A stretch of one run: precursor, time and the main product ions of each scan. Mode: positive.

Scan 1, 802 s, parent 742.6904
740.672 100
740.564 8
740.503 5
739.688 44
739.543 10
738.779 6
738.680 33
703.703 4
703.642 8
701.637 5
694.641 4
660.575 6
638.620 5
636.606 4
635.443 9
634.448 12
633.429 7
623.627 7
622.627 6
558.500 4
550.484 7
549.484 7
522.315 8
521.317 10
432.268 5
429.435 4
373.370 6
368.327 7
347.312 4
311.254 9
242.192 8
160.082 5
144.081 4
96.856 6

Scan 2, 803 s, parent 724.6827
724.674 100
722.709 18
722.658 33
722.542 3
722.478 1
722.378 1
721.699 18
721.552 2
721.486 2
720.700 7
720.630 2
720.544 3
656.613 1
655.609 1
655.305 1
654.594 1
633.611 2
596.568 2
582.578 1
521.928 1
498.316 1
497.307 1
453.302 2
420.375 1
384.355 1
369.404 1
369.187 1
340.296 1
313.271 2
239.051 1
160.074 2
149.059 1
144.078 1
137.133 1
128.103 2
105.069 3

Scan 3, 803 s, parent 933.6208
933.608 100
931.654 13
931.144 5
930.816 4
930.704 6
930.649 6
929.700 6
929.554 4
657.315 6
656.318 38
655.310 68
654.309 22
627.309 4
623.283 15
610.260 4
596.294 9
595.364 7
595.289 22
567.264 4
435.240 4
328.159 4
324.112 4
323.111 14
305.093 4
296.128 6
287.085 9
259.094 7
214.161 6
146.115 5

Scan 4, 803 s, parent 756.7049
756.697 87
754.687 100
754.532 4
754.486 3
753.671 32
753.538 12
752.665 16
752.538 23
743.669 3
635.636 6
634.632 7
499.312 5
498.323 3
497.306 4
121.064 5

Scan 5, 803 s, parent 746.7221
746.713 100
744.696 48
744.543 8
743.778 8
743.686 28
742.680 23
742.589 8
703.594 6
633.431 5
624.553 5
623.627 5
623.316 6
607.605 6
606.592 8
567.520 8
567.494 5
549.491 6
498.298 5
497.307 33
496.289 6
495.292 20
475.338 5
473.315 6
470.420 5
457.318 6
390.330 6
341.296 14
327.207 5
313.272 20
311.260 6
185.042 5
149.126 5
146.120 10

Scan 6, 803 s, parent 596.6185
596.612 100
594.593 87
594.439 6
593.583 14
593.500 7
579.501 4
575.502 4
567.488 4
564.471 6
551.483 4
530.478 4
527.534 4
526.533 8
525.536 4
445.359 4
405.332 7
404.341 5
344.327 6
340.300 5
312.283 4
228.239 6
171.115 10
100.075 8

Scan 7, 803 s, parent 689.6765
689.671 100
687.854 4
687.647 30
687.577 18
687.465 7
686.644 54
686.521 8
685.642 10
647.523 5
621.602 4
620.282 4
619.596 8
618.592 4
604.586 6
565.565 4
478.521 5
440.429 5
411.274 13
392.325 5
372.346 4
353.233 7
288.272 5
259.219 5
211.050 6
171.133 4
105.068 4

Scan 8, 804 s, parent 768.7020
768.698 100
766.686 76
766.543 8
766.478 9
765.974 7
765.691 26
765.589 13
765.523 18
765.475 8
765.127 5
764.698 36
764.625 5
764.573 6
763.679 7
690.566 8
670.569 5
652.595 6
642.570 5
636.622 5
630.593 8
624.631 10
575.493 5
570.514 5
567.380 6
539.563 11
512.486 6
505.394 5
491.355 7
352.299 10
307.093 6
283.277 7
207.152 6
160.073 5
144.085 8
134.100 6

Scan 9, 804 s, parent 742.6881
742.680 100
740.669 59
739.769 6
739.679 19
738.673 28
728.541 4
708.677 4
663.448 4
659.413 6
659.359 5
634.441 8
633.425 16
621.626 4
620.614 5
614.681 5
549.479 13
521.309 6
511.319 6
481.320 4
465.344 5
462.369 5
457.345 4
428.430 4
369.194 4
326.294 6
314.281 4
313.277 8
311.253 5
242.193 10
239.065 5
207.067 4
160.081 4
105.068 4

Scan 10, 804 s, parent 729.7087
729.704 53
728.040 4
727.693 67
727.542 3
726.686 100
726.082 4
725.677 40
724.947 3
712.519 4
658.618 3
657.631 4
607.538 4
550.500 4
476.405 3
457.377 5
314.282 3
313.271 18
219.223 4
144.086 4
129.106 4
121.106 4
121.066 4
105.068 3
103.063 4

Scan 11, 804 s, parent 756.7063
756.698 67
754.685 100
753.673 27
753.538 16
752.671 13
752.536 10
636.641 3
635.635 7
634.625 8
497.304 7
105.069 6

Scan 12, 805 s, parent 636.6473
636.641 100
634.621 72
634.538 56
634.407 4
633.615 32
633.532 10
633.410 6
632.648 5
632.591 6
618.617 4
598.566 6
594.509 4
568.598 7
567.552 5
565.519 4
430.439 4
429.429 4
426.403 4
413.316 5
367.288 5
239.984 6
166.136 6
130.084 6
105.067 9

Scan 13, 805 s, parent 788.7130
786.692 100
786.535 9
786.050 10
785.802 14
785.726 57
785.520 29
784.722 46
784.507 31
755.689 12
749.732 10
717.611 10
708.707 19
685.613 13
675.581 25
674.586 44
658.584 13
590.519 8
570.533 10
439.441 13
396.356 12
380.294 11
350.231 8
330.313 8
313.276 24
311.257 9
305.146 11
144.080 10
105.071 11
82.043 12

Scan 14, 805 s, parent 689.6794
689.673 100
687.655 40
687.461 8
686.651 55
686.534 5
686.372 6
685.645 16
651.488 4
630.615 6
618.566 4
477.825 6
467.409 8
356.295 5
295.197 6
205.151 5
182.160 5
177.122 6
150.127 5
122.093 8

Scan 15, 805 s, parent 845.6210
845.609 100
843.778 20
843.645 16
842.800 7
842.739 15
842.668 20
841.591 6
786.585 13
785.590 8
734.487 9
733.488 7
731.516 8
726.664 5
676.184 7
673.463 8
652.488 5
621.545 7
562.327 10
436.231 5
405.267 6
362.158 5
339.184 6
316.161 13
297.098 10
279.089 34
236.102 8
235.092 8
217.087 10
207.102 6
146.117 9
144.078 5

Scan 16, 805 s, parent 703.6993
703.689 69
701.674 100
701.392 7
700.672 95
699.658 21
699.595 5
643.409 4
632.604 7
631.612 8
630.603 6
602.554 7
594.406 5
584.555 7
580.570 5
561.439 5
492.332 7
490.868 7
476.417 5
454.428 6
273.248 5
244.205 7
216.138 5
205.190 5
195.066 5
76.948 7

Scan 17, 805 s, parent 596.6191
594.596 100
594.531 16
593.577 22
580.550 13
576.499 12
575.506 14
553.431 7
530.454 7
527.524 9
526.526 12
524.515 7
502.377 7
404.351 9
339.297 18
311.262 27
310.311 14
249.068 10
147.119 11

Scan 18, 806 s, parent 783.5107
783.504 100
781.705 36
781.610 3
781.548 4
780.700 28
780.547 7
779.689 5
779.552 5
744.702 2
718.653 1
676.640 2
674.584 1
673.591 1
662.663 2
661.651 2
661.603 2
660.644 2
658.591 2
628.621 2
624.613 2
601.374 4
580.562 2
549.507 1
535.257 2
500.438 1
448.417 2
406.352 1
328.299 1
315.306 2
189.158 2
171.173 2
167.032 2
137.034 2
122.095 2
107.073 2
105.068 2

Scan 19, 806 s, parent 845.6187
845.611 100
843.846 5
843.772 8
843.725 10
843.617 14
842.726 8
842.664 11
841.768 4
787.600 4
786.589 5
785.594 15
770.692 4
768.707 4
734.489 9
733.497 6
730.514 4
725.637 3
706.750 4
678.512 6
673.466 4
618.386 5
416.219 5
409.229 5
323.161 7
305.203 5
299.113 5
297.097 6
280.089 5
279.086 24
261.077 5
235.103 7
233.083 6
217.089 4
207.103 7
191.068 6
189.091 8

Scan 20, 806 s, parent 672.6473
672.642 100
670.627 57
670.434 3
669.612 19
669.500 4
669.338 4
668.604 8
656.628 5
606.600 5
604.575 3
584.580 4
532.473 4
450.412 5
448.387 4
424.383 6
392.339 3
340.261 3
284.261 3
283.265 3
245.204 6
202.129 5
133.105 4
105.070 3

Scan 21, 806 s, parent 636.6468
636.642 100
634.622 72
634.534 56
634.419 4
634.317 4
633.614 34
633.520 7
633.425 9
632.188 3
622.569 3
620.563 3
619.633 5
592.533 4
576.503 4
567.576 8
567.546 4
566.550 4
564.549 7
534.255 5
530.488 4
428.429 6
410.251 4
370.204 5
325.297 4
324.289 4
284.294 4
278.303 3
278.243 4
123.097 5
105.070 14

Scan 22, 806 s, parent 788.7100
788.706 100
786.698 59
786.612 9
786.508 9
785.722 25
785.504 23
785.317 6
784.725 19
784.503 14
770.979 4
749.755 4
742.494 5
709.688 3
704.649 4
679.465 3
676.574 3
674.585 12
673.568 6
672.566 6
658.595 5
657.568 5
648.595 3
644.607 5
644.572 5
630.604 4
586.537 4
549.420 6
535.440 3
516.477 5
440.425 3
403.247 3
323.121 3
202.129 5
160.074 3
146.115 5
122.098 5

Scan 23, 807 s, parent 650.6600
650.654 100
648.633 88
648.543 12
648.435 11
647.811 5
647.626 93
647.531 13
647.438 18
646.527 5
633.627 9
632.613 8
631.626 8
630.613 15
580.591 8
549.468 9
548.490 7
546.464 8
454.443 5
430.440 9
428.427 9
427.409 12
426.407 31
425.395 5
424.390 11
391.324 6
341.142 6
283.290 6
278.284 10
265.278 8
264.273 14
262.251 13
252.271 5
142.938 8

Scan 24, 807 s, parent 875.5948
875.583 100
873.808 19
873.742 11
873.634 27
872.832 14
872.711 9
872.623 72
871.559 10
832.644 7
816.586 15
815.564 13
814.603 13
813.608 15
812.607 6
795.706 6
759.489 10
703.428 8
700.466 12
652.346 9
588.338 7
445.240 9
420.201 7
374.194 10
363.166 7
362.153 10
325.118 12
324.124 10
323.113 22
305.100 26
287.094 10
277.104 13
262.111 6
259.098 22
241.803 7
173.096 7
122.092 6

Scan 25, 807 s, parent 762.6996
762.689 100
760.675 57
760.507 2
759.672 7
758.689 5
620.602 2
144.079 2
105.070 3

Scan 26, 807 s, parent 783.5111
783.500 100
781.702 28
781.605 3
781.490 2
780.697 29
780.550 2
779.698 5
779.554 8
777.887 2
748.731 1
705.654 2
674.573 1
672.566 1
662.651 3
660.638 2
603.385 2
602.547 2
602.374 2
566.868 2
530.446 1
440.433 3
404.254 2
403.246 2
347.184 2
340.293 2
265.073 2
221.122 2
177.151 2
160.081 2
144.086 2
141.129 2
122.097 2
122.075 2
121.064 2
105.069 2

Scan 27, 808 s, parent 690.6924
690.687 100
689.124 3
688.670 74
688.586 9
688.498 6
687.782 5
687.656 25
687.589 11
687.544 5
686.651 9
650.628 4
621.611 6
620.613 6
619.595 3
618.589 3
611.533 4
606.580 2
572.548 2
568.585 2
483.380 3
428.347 4
422.334 4
411.268 9
377.320 4
121.102 3
105.068 3

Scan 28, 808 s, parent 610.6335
610.626 66
608.611 100
608.511 6
607.591 24
607.453 5
590.563 5
567.475 7
541.551 6
540.556 10
538.525 7
537.503 4
507.471 5
439.402 4
219.178 5
105.074 4

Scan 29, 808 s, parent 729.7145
729.706 86
727.689 85
726.995 3
726.788 8
726.685 100
726.553 5
725.674 59
715.169 4
711.663 4
710.606 4
686.438 4
661.662 4
659.636 7
656.607 4
629.566 4
611.661 5
608.604 4
507.238 5
323.097 4
282.187 4
279.184 4
239.229 4
146.117 5
122.095 7
118.066 4
105.071 3

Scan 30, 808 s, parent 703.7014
701.672 61
701.540 7
701.490 4
700.783 5
700.673 100
700.513 5
699.655 26
661.586 3
660.395 4
636.575 4
633.604 6
630.608 3
557.590 4
556.480 5
298.250 4
259.215 4
216.140 10
146.120 4
122.098 3

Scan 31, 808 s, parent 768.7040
768.696 100
766.686 85
766.577 15
766.492 8
765.694 69
765.640 19
765.601 22
765.504 15
764.695 68
750.732 8
681.558 7
668.575 9
664.641 11
653.597 8
652.606 6
648.639 6
619.516 9
575.508 11
554.405 9
528.440 6
480.321 6
368.208 8
350.201 14
339.289 7
322.197 6
217.196 6
206.764 9
203.202 10
189.014 9
160.075 8
149.121 7
135.131 9
105.075 7

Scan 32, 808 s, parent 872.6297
872.617 100
870.743 20
870.600 25
869.775 16
869.732 9
868.664 14
817.563 9
816.566 8
815.555 24
812.607 9
796.708 8
763.457 18
704.444 8
703.436 9
643.427 9
621.449 8
592.312 9
531.299 8
501.321 9
484.205 7
397.188 13
379.181 8
362.151 9
341.114 8
325.113 7
324.116 11
323.112 75
306.107 8
305.100 20
287.093 21
277.107 30
273.167 7
259.097 18
243.104 16
173.116 9
146.117 8

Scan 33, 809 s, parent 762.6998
762.689 100
760.671 60
759.715 5
759.703 7
759.673 4
758.705 2
279.087 3
160.074 2

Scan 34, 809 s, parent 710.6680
708.866 6
708.773 9
708.642 100
708.533 4
707.935 4
707.667 33
707.619 27
707.486 8
706.670 17
703.503 4
694.299 6
680.606 6
674.611 6
664.581 6
585.553 6
568.578 4
526.516 4
388.274 4
378.306 7
293.221 6
147.114 6
144.085 9
105.069 8

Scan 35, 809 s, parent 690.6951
690.686 100
688.927 2
688.669 55
688.508 2
688.401 2
687.819 2
687.659 22
687.565 3
687.529 3
687.473 3
686.662 11
677.243 2
672.590 3
620.611 4
618.589 3
522.591 2
464.410 2
449.402 2
328.301 2
270.246 2
242.188 2
136.069 2
135.119 2
124.100 2
105.072 2

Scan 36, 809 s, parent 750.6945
750.687 100
748.722 72
748.669 72
748.530 9
747.714 35
747.663 15
747.544 5
747.444 4
746.708 27
746.652 16
733.582 5
706.684 6
679.439 4
671.062 4
652.588 4
648.602 4
640.593 6
634.629 9
623.586 4
622.590 5
611.381 4
609.601 6
608.615 10
606.596 7
602.554 6
545.514 4
545.480 6
497.309 7
496.290 7
495.284 6
449.394 5
341.293 5
283.073 4
260.103 4
144.078 9
105.069 7

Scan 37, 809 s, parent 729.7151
729.706 100
727.690 98
727.576 5
727.471 5
726.687 100
726.576 4
726.518 4
725.680 48
713.904 3
710.603 3
658.622 5
656.612 4
620.507 4
610.626 4
483.234 4
457.049 3
236.232 5
170.107 4
146.116 4

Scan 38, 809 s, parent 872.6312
870.725 14
870.610 24
869.748 11
868.689 11
816.563 29
815.559 36
812.595 29
763.466 8
759.496 10
755.546 17
703.442 8
701.470 12
700.478 19
643.420 8
531.289 12
509.308 15
501.320 8
380.172 11
379.170 12
363.162 10
362.160 21
351.174 10
324.116 22
323.113 100
316.148 8
313.137 8
305.100 48
295.115 17
287.089 35
277.107 48
272.160 9
259.096 23
242.162 8
241.083 13
213.087 13
124.052 8

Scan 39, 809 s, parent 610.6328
610.626 99
608.610 100
608.526 11
608.487 6
608.138 4
607.593 36
589.544 6
580.577 5
566.506 4
563.496 5
543.563 3
540.552 11
539.529 9
538.527 10
447.427 5
311.347 3
235.980 5
181.039 6
175.082 5
145.072 4
122.099 5
121.095 5

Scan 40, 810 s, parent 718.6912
718.683 100
716.671 50
715.686 48
715.582 8
715.532 8
715.494 5
714.677 30
650.622 5
649.609 8
648.609 6
619.599 6
609.417 12
608.412 18
497.292 10
496.289 19
452.296 6
436.271 9
418.257 7
402.753 5
397.395 6
392.289 6
391.269 6
384.167 8
372.257 6
346.270 5
324.143 6
307.140 5
306.132 11
278.138 19
262.144 6
260.130 11
234.149 9
214.119 7
195.136 6
188.151 6
146.119 5

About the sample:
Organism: Cyanobacteria
Mass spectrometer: maXis
Preparation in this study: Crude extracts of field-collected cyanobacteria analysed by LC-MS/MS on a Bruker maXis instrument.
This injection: material: field-collected marine cyanobacteria crude extract; method: maXis LC-MS/MS
Data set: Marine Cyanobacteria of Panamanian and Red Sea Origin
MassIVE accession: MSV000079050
